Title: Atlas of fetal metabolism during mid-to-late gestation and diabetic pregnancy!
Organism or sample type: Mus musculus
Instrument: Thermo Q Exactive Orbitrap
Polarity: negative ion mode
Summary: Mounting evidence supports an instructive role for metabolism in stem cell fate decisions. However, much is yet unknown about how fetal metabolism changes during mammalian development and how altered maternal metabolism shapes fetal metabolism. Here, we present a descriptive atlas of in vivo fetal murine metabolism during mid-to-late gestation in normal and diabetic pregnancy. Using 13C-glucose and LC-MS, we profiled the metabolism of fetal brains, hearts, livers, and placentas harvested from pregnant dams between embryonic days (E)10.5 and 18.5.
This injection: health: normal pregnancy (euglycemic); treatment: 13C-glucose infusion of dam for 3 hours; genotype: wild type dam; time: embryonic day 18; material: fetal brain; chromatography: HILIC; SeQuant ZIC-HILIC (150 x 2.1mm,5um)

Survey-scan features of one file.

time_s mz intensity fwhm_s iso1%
290 308.080 3.7e4 32 -
290 128.017 2.9e4 29 -
290 185.092 2.2e4 60 -
290 325.113 1.8e4 22 -
293 250.067 8.0e4 19 -
293 280.085 7.2e4 29 -
293 156.012 7.1e4 29 -
293 296.073 3.5e4 22 -
293 157.015 3.0e4 25 -
293 233.020 2.9e4 16 -
293 266.089 2.7e4 28 -
293 447.208 2.3e4 38 -
293 323.008 2.2e4 16 -
293 139.050 1.9e4 25 -
293 384.152 1.8e4 16 -
293 114.957 1.7e4 111 -
293 390.133 1.5e4 19 -
293 330.068 1.5e4 16 -
293 302.051 1.4e4 16 -
293 114.935 1.2e4 16 -
293 134.081 1.1e4 13 -
297 322.008 2.0e5 22 -
297 253.049 1.6e5 29 11
297 150.038 1.4e5 22 -
297 182.898 1.0e5 29 -
297 188.035 6.8e4 22 -
297 189.087 5.3e4 25 -
297 146.063 4.3e4 25 -
297 147.995 4.1e4 19 -
297 244.031 3.5e4 19 -
297 127.050 3.4e4 25 -
297 165.997 2.9e4 152 -
297 232.025 2.8e4 19 -
297 234.098 2.4e4 25 -
297 283.133 2.3e4 29 -
297 359.131 2.3e4 19 -
297 148.036 2.3e4 19 -
297 317.078 2.2e4 26 -
297 166.060 1.9e4 22 -
297 82.028 1.9e4 29 -
297 184.968 1.7e4 26 -
297 145.060 1.6e4 19 -
297 185.056 1.4e4 29 -
297 131.008 1.4e4 13 -
297 153.029 1.4e4 16 -
297 329.123 1.1e4 31 -
297 154.061 1.1e4 22 -
300 126.018 2.1e5 25 10
300 195.043 1.8e5 22 14
300 74.023 9.0e4 25 -
300 116.927 8.2e4 13 -
300 337.086 5.8e4 28 -
300 145.997 4.3e4 16 -
300 319.076 3.9e4 22 -
300 184.893 3.4e4 121 -
300 100.039 3.1e4 41 -
300 361.037 2.9e4 22 -
300 209.040 2.8e4 16 -
300 266.062 2.4e4 16 -
300 388.136 2.4e4 22 -
300 317.100 2.2e4 22 -
300 478.160 2.1e4 25 -
300 418.182 1.6e4 51 -
300 222.011 1.5e4 16 -
300 209.053 1.3e4 13 -
300 177.039 1.3e4 19 -
303 320.010 1.9e5 19 -
303 116.034 1.5e5 31 -
303 182.937 1.2e5 35 -
303 192.032 7.9e4 47 -
303 210.043 7.8e4 29 -
303 320.161 6.6e4 19 -
303 317.995 5.4e4 19 -
303 140.985 5.2e4 76 -
303 148.023 3.8e4 25 -
303 168.027 3.6e4 19 -
303 166.029 3.6e4 108 -
303 377.047 3.3e4 13 -
303 182.012 3.2e4 19 -
303 94.969 3.2e4 82 -
303 253.031 3.2e4 35 -
303 104.034 2.8e4 22 -
303 198.054 2.6e4 19 -
303 436.151 2.3e4 13 -
303 289.055 2.3e4 25 -
303 293.098 2.3e4 13 -
303 168.040 2.3e4 19 -
303 231.023 2.1e4 16 -
303 88.003 1.4e4 31 -
306 225.064 1.9e5 22 14
306 414.169 1.2e5 22 25
306 265.057 4.5e4 22 -
306 429.153 4.4e4 16 -
306 216.098 3.0e4 25 -
306 241.038 3.0e4 22 -
306 404.166 2.7e4 44 -
306 209.023 2.4e4 19 -
306 357.133 2.3e4 19 -
306 116.049 2.0e4 25 -
306 392.125 2.0e4 13 -
306 287.124 1.9e4 22 -
306 370.954 1.5e4 29 -
306 143.045 1.3e4 19 -
309 338.072 1.2e5 16 -
309 125.027 5.0e4 13 -
309 320.061 4.9e4 22 -
309 126.904 4.7e4 25 -
309 376.933 3.9e4 22 -
309 184.932 3.8e4 31 -
309 176.001 3.5e4 22 -
309 299.955 2.8e4 13 -
309 313.070 2.7e4 13 -
309 203.050 2.6e4 19 -
309 166.110 2.3e4 178 -
309 316.033 2.3e4 25 -
309 203.158 2.3e4 13 -
309 457.155 1.9e4 22 -
309 203.111 1.9e4 44 -
309 219.098 1.8e4 25 -
312 136.039 1.8e5 28 -
312 182.987 8.9e4 25 -
312 155.045 7.7e4 31 -
312 199.025 7.6e4 28 -
312 154.050 4.5e4 28 -
312 336.078 4.5e4 22 -
312 125.990 3.5e4 19 -
312 329.065 3.1e4 13 -
312 146.972 2.8e4 19 -
312 336.057 2.8e4 13 -
312 300.952 2.6e4 16 -
312 350.108 2.3e4 25 -
312 337.044 2.1e4 13 -
312 186.965 1.5e4 16 -
312 174.016 1.3e4 16 -
312 204.079 1.3e4 16 -
312 250.144 1.1e4 25 -
312 233.102 1.1e4 29 -
316 199.065 1.1e5 19 -
316 264.087 9.1e4 28 22
316 115.002 7.8e4 25 -
316 315.038 7.3e4 16 -
316 425.109 7.1e4 19 -
316 121.049 6.4e4 25 -
316 124.953 4.8e4 22 -
316 346.081 4.7e4 19 -
316 299.007 4.7e4 19 -
316 403.111 4.6e4 19 -
316 348.096 3.9e4 16 -
316 346.090 3.5e4 16 -
316 199.073 3.1e4 25 -
316 467.117 3.0e4 13 -
316 124.995 2.8e4 19 -
316 185.021 2.8e4 25 -
316 387.117 2.7e4 13 -
316 182.946 2.2e4 76 -
316 124.994 1.9e4 16 -
319 199.007 2.0e5 19 -
319 199.069 1.9e5 16 -
319 325.035 1.7e5 16 -
319 198.964 1.1e5 19 -
319 380.988 1.1e5 31 -
319 137.034 9.7e4 28 -
319 182.955 8.3e4 152 -
319 450.979 7.6e4 31 -
319 259.129 7.1e4 28 -
319 347.017 6.4e4 19 -
319 302.014 6.2e4 28 -
319 125.005 5.0e4 19 -
319 199.055 4.3e4 25 -
319 430.147 4.1e4 16 -
319 337.079 3.3e4 16 -
319 344.074 3.3e4 16 -
319 199.022 3.1e4 22 -
319 379.992 3.0e4 25 -
319 180.032 1.9e4 13 -
319 242.043 1.6e4 19 -
319 167.034 1.1e4 16 -
322 390.079 1.2e5 32 -
322 222.097 1.0e5 31 -
322 407.068 8.5e4 19 -
322 225.033 8.2e4 28 -
322 422.143 8.1e4 22 -
322 373.053 7.8e4 38 -
322 621.109 7.7e4 16 -
322 80.973 7.7e4 25 -
322 265.009 7.5e4 31 -
322 363.105 6.0e4 22 -
322 379.015 5.2e4 38 -
322 632.151 5.0e4 22 -
322 261.012 4.5e4 35 -
322 503.055 4.1e4 19 -
322 429.049 3.6e4 22 -
322 254.995 3.6e4 25 -
322 643.091 3.2e4 12 -
322 477.059 3.1e4 16 -
322 437.039 2.9e4 19 -
322 293.114 2.6e4 31 -
322 224.037 2.6e4 19 -
322 406.073 2.4e4 19 -
322 324.992 2.1e4 28 -
322 277.014 1.7e4 16 -
322 621.212 1.7e4 22 -
322 77.013 1.4e4 66 -
322 157.061 1.3e4 25 -
322 402.970 1.2e4 25 -
325 199.110 1.7e5 25 -
325 199.046 1.4e5 28 -
325 199.044 9.2e4 28 -
325 199.049 6.0e4 25 -
325 443.045 5.4e4 22 -
325 388.080 5.1e4 35 -
325 199.076 4.8e4 22 -
325 610.169 4.7e4 22 -
325 236.993 4.0e4 28 -
325 199.052 3.6e4 25 -
325 199.059 3.4e4 22 -
325 381.067 2.9e4 28 -
325 239.017 2.5e4 22 -
325 78.957 2.4e4 25 -
325 409.074 2.3e4 22 -
325 393.116 2.1e4 19 -
325 305.001 1.9e4 19 -
325 110.035 1.8e4 22 -
325 629.094 1.7e4 12 -
325 190.071 1.6e4 22 -
325 203.030 1.3e4 12 -
328 381.030 1.9e5 57 -
328 146.081 1.0e5 28 -
328 420.127 8.3e4 32 18
328 399.050 6.0e4 19 -
328 369.060 5.9e4 22 -
328 157.024 3.2e4 28 -
328 363.073 3.1e4 16 -
328 228.087 3.1e4 32 -
328 261.005 2.8e4 38 -
328 411.030 2.7e4 32 -
328 373.101 2.5e4 12 -
328 191.055 2.4e4 22 -
328 187.060 2.4e4 127 -
328 326.983 2.0e4 28 -
328 185.042 1.7e4 22 -
328 514.097 1.7e4 28 -
328 458.965 1.7e4 25 -
331 171.065 1.2e5 35 -
331 191.009 8.9e4 32 -
331 391.032 7.7e4 19 -
331 148.062 6.1e4 22 -
331 413.045 4.6e4 19 -
331 277.024 3.2e4 19 -
331 217.015 2.6e4 32 -
331 190.983 2.5e4 48 -
331 465.088 2.3e4 19 -
331 249.149 2.1e4 281 -
331 286.991 2.0e4 25 -
331 432.106 1.9e4 28 -
331 264.060 1.4e4 16 -
331 160.024 1.4e4 26 -
331 223.027 1.3e4 32 -
331 130.930 1.3e4 63 -
334 351.070 1.6e5 22 -
334 293.997 1.2e5 44 -
334 435.088 1.1e5 26 18
334 183.028 9.0e4 22 -
334 371.974 7.1e4 44 -
334 116.103 4.7e4 26 -
334 159.028 3.9e4 32 -
334 359.075 3.6e4 29 -
334 402.106 2.9e4 35 -
334 96.983 2.4e4 203 -
334 137.026 2.2e4 73 -
334 280.104 2.2e4 16 -
334 305.081 2.0e4 19 -
334 164.092 1.9e4 16 -
334 414.125 1.8e4 25 -
334 113.034 1.4e4 19 -
334 158.021 1.4e4 16 -
334 252.993 1.4e4 19 -
334 367.117 1.4e4 29 -
334 185.154 1.2e4 16 -
337 433.122 9.8e4 19 -
337 187.096 6.2e4 26 -
337 265.044 5.7e4 26 -
337 125.034 5.5e4 26 -
337 364.984 4.9e4 50 -
337 191.045 4.6e4 19 -
337 412.109 3.8e4 38 -
337 129.023 3.4e4 44 -
337 433.193 2.9e4 32 -
337 450.947 2.6e4 44 -
337 279.098 2.4e4 29 -
337 191.033 2.0e4 29 -
337 94.982 1.7e4 111 -
337 127.075 1.6e4 79 -
337 140.964 1.3e4 19 -
341 250.071 1.4e5 26 15
341 343.052 1.0e5 29 -
341 190.947 8.9e4 29 -
341 425.104 7.4e4 26 -
341 128.978 4.8e4 29 -
341 376.118 3.4e4 29 -
341 81.044 3.3e4 26 -
341 129.037 3.1e4 19 -
341 171.040 2.8e4 54 -
341 454.149 2.7e4 22 -
341 395.095 2.6e4 16 -
341 327.044 2.4e4 22 -
341 216.098 2.2e4 22 -
341 116.066 2.1e4 19 -
341 308.098 2.0e4 32 -
341 197.957 1.8e4 79 -
341 433.073 1.8e4 29 -
341 140.977 1.6e4 67 -
341 174.977 1.6e4 13 -
341 221.059 1.4e4 22 -
344 233.077 1.8e5 26 10
344 143.045 7.0e4 29 -
344 191.010 6.6e4 47 -
344 225.054 6.3e4 54 -
344 317.098 5.7e4 26 -
344 129.002 3.6e4 117 -
344 150.041 2.5e4 26 -
344 116.038 2.1e4 19 -
344 152.022 1.9e4 19 -
344 384.096 1.9e4 32 -
344 166.061 1.6e4 73 -
344 290.028 1.6e4 23 -
344 305.036 1.5e4 13 -
344 156.942 1.4e4 51 -
347 165.076 2.1e5 26 7
347 183.030 9.2e4 19 -
347 190.951 6.1e4 26 -
347 213.001 4.9e4 32 -
347 192.087 4.7e4 26 -
347 345.022 3.8e4 26 -
347 128.980 3.5e4 70 -
347 296.073 2.8e4 23 -
347 455.096 2.8e4 19 -
347 400.091 2.6e4 32 -
347 417.078 2.0e4 19 -
347 272.018 1.6e4 19 -
350 168.077 1.1e5 23 -
350 784.148 9.9e4 26 40
350 122.974 7.7e4 73 -
350 391.570 4.2e4 23 -
350 240.054 3.3e4 32 -
350 134.972 2.8e4 23 -
350 194.939 2.0e4 26 -
350 194.990 1.9e4 60 -
350 214.021 1.9e4 13 -
350 470.008 1.8e4 23 -
350 215.047 1.7e4 16 -
350 257.924 1.6e4 29 -
350 283.078 1.6e4 26 -
350 272.088 1.2e4 16 -
354 105.018 1.4e5 22 -
354 191.048 6.4e4 23 -
354 114.087 5.1e4 25 -
354 114.068 4.8e4 25 -
354 302.135 4.1e4 29 -
354 171.076 4.1e4 38 -
354 129.034 3.3e4 101 -
354 154.047 2.6e4 16 -
354 172.045 2.5e4 28 -
354 423.088 2.4e4 23 -
354 288.021 2.3e4 16 -
354 302.054 2.1e4 19 -
354 341.072 2.1e4 22 -
354 343.063 1.6e4 31 -
354 296.989 1.6e4 32 -
354 275.934 1.5e4 19 -
354 112.039 1.5e4 51 -
354 138.986 1.3e4 26 -
354 227.092 1.3e4 32 -
357 149.044 1.9e5 25 -
357 365.035 9.8e4 67 15
357 175.071 6.4e4 29 -
357 187.108 6.4e4 25 -
357 177.039 3.9e4 28 -
357 117.065 3.7e4 25 -
357 179.034 2.8e4 32 -
357 246.109 2.4e4 22 -
357 192.050 2.4e4 22 -
357 174.954 2.1e4 92 -
357 306.083 2.0e4 13 -
357 128.009 1.5e4 16 -
357 273.109 1.3e4 19 -
360 212.022 9.3e4 19 -
360 236.004 8.9e4 51 -
360 282.084 8.7e4 25 -
360 242.040 7.1e4 25 -
360 413.135 6.4e4 22 -
360 114.041 5.6e4 22 -
360 254.033 5.5e4 22 -
360 114.022 5.5e4 22 -
360 429.150 5.3e4 47 -
360 336.898 4.6e4 38 -
360 222.043 4.5e4 22 -
360 390.981 4.4e4 44 -
360 217.118 3.6e4 19 -
360 253.031 3.0e4 51 -
